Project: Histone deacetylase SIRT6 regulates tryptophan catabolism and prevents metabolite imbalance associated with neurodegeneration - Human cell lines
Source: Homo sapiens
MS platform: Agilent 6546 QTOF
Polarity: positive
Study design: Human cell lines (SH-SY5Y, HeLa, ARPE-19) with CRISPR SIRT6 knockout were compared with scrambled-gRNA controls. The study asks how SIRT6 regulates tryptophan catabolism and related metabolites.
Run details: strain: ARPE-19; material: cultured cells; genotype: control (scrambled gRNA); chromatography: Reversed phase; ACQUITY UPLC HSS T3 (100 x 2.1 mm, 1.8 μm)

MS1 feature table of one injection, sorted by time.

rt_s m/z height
1156 131.930 3.8e4
1157 110.521 6.6e4
1157 109.022 3.8e4
1157 247.943 1.9e4
1157 127.961 1.8e4
1157 69.495 1.4e4
1158 139.963 7.1e4
1158 140.962 4.1e4
1158 318.886 2.0e4
1158 67.996 1.5e4
1159 180.990 1.0e5
1159 174.954 5.4e4
1159 108.961 1.5e4
1159 271.916 1.4e4
1159 99.010 1.4e4
1161 81.937 7.6e4
1161 113.964 4.5e4
1161 328.915 2.3e4
1161 371.949 2.2e4
1161 120.969 1.4e4
1162 118.094 3.3e4
1162 127.457 2.7e4
1162 154.967 2.6e4
1162 258.886 1.4e4
1163 147.971 5.3e4
1163 181.988 5.1e4
1163 304.891 2.6e4
1163 181.978 1.9e4
1164 72.937 2.7e4
1164 143.959 2.6e4
1164 264.616 1.5e4
1169 348.947 7.4e4
1171 87.510 2.1e4
1173 357.448 2.9e4
1181 336.935 1.7e4
1181 138.480 1.6e4
1182 351.436 3.8e4
1183 328.433 2.4e4
1191 118.094 3.4e4
